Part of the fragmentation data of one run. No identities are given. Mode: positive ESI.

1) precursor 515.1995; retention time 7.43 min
121.936[16]|231.147[14]|239.154[62]|295.201[14]|350.264[26]|350.763[15]|378.236[16]|411.279[15]
434.466[15]|435.368[100]|436.375[26]|499.370[15]|513.231[23]|513.350[31]

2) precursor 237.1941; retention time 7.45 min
97.102[35]|102.095[36]|109.103[30]|121.104[100]|123.119[27]|135.129[42]|139.147[34]|154.086[43]
159.011[33]|163.153[27]|211.209[29]|219.213[86]|220.219[34]|235.165[30]

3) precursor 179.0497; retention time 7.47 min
103.062[25]|111.118[21]|118.039[15]|133.062[19]|134.072[17]|161.062[100]|162.063[13]|163.057[16]
165.066[7]|177.142[20]

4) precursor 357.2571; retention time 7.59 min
93.075[10]|97.067[10]|103.907[10]|107.091[10]|118.088[18]|139.946[10]|247.242[23]|265.252[100]
266.254[22]|267.268[13]|310.316[10]|339.286[11]|340.293[14]|355.259[19]

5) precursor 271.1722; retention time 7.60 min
107.089[69]|109.105[60]|116.968[60]|131.008[81]|133.106[59]|135.004[100]|190.001[79]|197.139[60]
211.130[64]|215.157[78]|215.786[79]|229.217[67]|247.249[79]|249.850[71]

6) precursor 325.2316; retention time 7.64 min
109.098[65]|159.124[100]|243.232[67]|243.884[52]|267.257[68]|272.173[64]|273.870[62]|279.242[60]
281.177[67]|286.272[62]|308.883[54]|311.291[57]|311.333[65]|323.184[71]

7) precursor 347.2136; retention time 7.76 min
109.105[28]|118.030[39]|142.991[30]|166.021[45]|192.172[36]|222.227[40]|229.247[38]|235.216[33]
253.282[39]|254.252[34]|296.183[34]|314.202[42]|327.283[100]|345.080[35]

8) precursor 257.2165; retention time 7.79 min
97.065[82]|115.080[63]|127.149[100]|131.118[100]|135.112[55]|145.102[76]|193.969[10]|219.211[67]
227.101[61]|227.143[75]|243.111[80]|246.946[69]

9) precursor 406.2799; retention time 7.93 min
144.052[49]|151.937[69]|178.168[51]|195.126[59]|296.180[49]|309.303[73]|360.320[100]|361.223[64]
363.189[58]|363.283[55]|364.016[60]|368.373[51]|377.327[67]|396.774[55]

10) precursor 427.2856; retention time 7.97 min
99.069[33]|105.079[46]|110.099[37]|125.095[37]|135.086[36]|191.189[34]|219.202[36]|244.074[33]
275.203[40]|353.144[34]|376.002[43]|385.224[35]|408.764[43]|425.295[100]

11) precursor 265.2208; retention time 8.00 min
95.091[27]|121.103[29]|124.073[30]|125.106[40]|129.992[25]|137.140[29]|138.997[29]|149.131[49]
153.166[25]|167.002[26]|177.168[30]|181.155[45]|224.133[27]|247.241[100]

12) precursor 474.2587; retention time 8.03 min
109.107[55]|217.142[62]|239.254[55]|313.273[85]|323.229[59]|397.317[49]|455.367[83]|470.957[74]
471.283[51]|471.357[78]|471.844[55]|472.254[56]|472.336[100]|472.350[51]

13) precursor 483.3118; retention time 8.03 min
107.094[19]|116.051[20]|136.994[20]|171.103[36]|275.269[18]|307.252[18]|358.818[18]|439.134[62]
440.131[25]|441.127[100]|442.135[43]|443.131[35]|480.398[18]|481.362[62]

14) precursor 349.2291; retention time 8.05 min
139.070[91]|247.159[87]|272.768[75]|294.081[79]|311.098[77]|317.261[15]|345.892[28]|346.818[70]
347.133[75]|347.185[100]|347.281[62]

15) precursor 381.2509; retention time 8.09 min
100.040[81]|205.064[81]|233.088[56]|240.864[59]|243.074[61]|267.925[91]|271.271[81]|338.283[100]
341.175[73]|346.729[61]|359.244[59]|365.320[74]|365.358[53]|379.209[74]

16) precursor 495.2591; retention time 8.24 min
209.117[28]|243.170[31]|277.907[32]|302.963[30]|312.747[35]|331.926[28]|351.317[31]|407.197[29]
453.337[100]|454.341[43]|457.361[31]|479.330[30]|492.858[31]|493.354[86]

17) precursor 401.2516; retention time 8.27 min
115.959[84]|121.068[77]|125.095[61]|190.925[66]|202.012[53]|216.014[71]|255.209[76]|318.219[74]
359.187[60]|376.369[65]|398.333[100]|399.188[68]|399.228[77]|399.335[66]

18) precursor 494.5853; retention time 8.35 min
188.105[80]|211.111[100]|257.816[90]|283.264[81]|315.000[76]|402.284[88]|423.936[80]|447.203[83]
459.287[85]|484.353[85]|484.850[85]|488.233[81]|492.328[86]|492.998[83]

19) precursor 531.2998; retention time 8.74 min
192.954[41]|233.169[31]|245.145[29]|267.115[31]|279.193[30]|287.109[39]|365.119[38]|507.494[30]
521.361[31]|528.803[43]|528.895[31]|529.306[65]|529.333[52]|529.378[100]

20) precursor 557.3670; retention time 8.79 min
251.209[20]|278.255[18]|307.228[19]|325.108[19]|348.919[16]|375.208[17]|377.188[16]|509.607[16]
553.398[15]|553.883[100]|553.942[16]|554.388[95]|554.884[37]|555.382[30]

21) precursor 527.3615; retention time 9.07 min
119.084[49]|211.033[60]|272.194[59]|285.063[49]|310.005[51]|314.997[51]|328.895[49]|383.146[51]
398.379[48]|510.323[56]|524.315[53]|524.401[65]|524.839[54]|525.861[100]

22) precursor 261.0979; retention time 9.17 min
128.901[45]|182.226[80]|187.059[100]|223.815[18]|225.928[29]|225.961[16]|226.116[32]|259.079[66]
259.114[71]|259.189[57]

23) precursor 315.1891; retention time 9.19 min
119.904[72]|135.004[98]|248.061[53]|257.187[100]|257.995[77]|273.123[96]|313.212[74]

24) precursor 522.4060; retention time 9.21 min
113.146[43]|125.140[50]|197.231[50]|233.122[47]|233.180[43]|252.973[40]|255.275[100]|256.279[40]
270.980[44]|349.199[49]|490.309[41]|505.453[89]|506.448[63]|519.413[82]

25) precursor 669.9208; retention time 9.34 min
389.872[53]|583.731[52]|597.490[65]|638.409[54]|650.832[53]|653.867[49]|666.852[54]|666.939[57]
667.258[49]|667.396[67]|667.455[88]|667.781[82]|668.108[85]|668.420[100]

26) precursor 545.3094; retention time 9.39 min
88.122[46]|135.004[44]|256.868[51]|261.149[60]|270.892[41]|270.976[45]|284.771[40]|291.147[41]
307.973[45]|382.982[40]|394.179[44]|474.949[70]|543.282[40]|543.389[100]

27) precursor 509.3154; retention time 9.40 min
130.995[41]|133.987[48]|135.005[100]|270.971[41]|286.321[49]|305.988[55]|373.228[40]|396.371[38]
425.318[50]|494.137[42]|503.784[38]|504.316[38]|507.329[74]|507.807[92]

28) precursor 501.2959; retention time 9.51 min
100.043[58]|156.141[62]|158.974[55]|159.972[55]|184.896[68]|265.971[63]|294.931[100]|331.050[58]
333.103[53]|362.933[95]|458.853[52]|490.371[53]|490.873[71]|498.413[67]

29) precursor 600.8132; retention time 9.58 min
135.005[57]|217.104[56]|270.984[100]|316.005[55]|362.955[74]|381.313[66]|535.401[77]|580.533[77]
586.861[65]|597.391[79]|597.451[62]|597.901[54]|598.232[56]|598.397[56]

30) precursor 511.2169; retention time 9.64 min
90.941[12]|119.088[10]|135.003[10]|142.941[100]|144.100[10]|144.933[10]|226.964[13]|245.065[10]
310.970[10]|402.233[13]|447.074[10]|469.360[22]|507.795[11]|509.319[12]

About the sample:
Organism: Homo sapiens
Acquired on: maXis
Sample: clinical group: healthy; method: electrospray ionization (positive), C18 reverse phase, maXis Impact; material: skin swab; extract: ethanol-water (1:1)
Data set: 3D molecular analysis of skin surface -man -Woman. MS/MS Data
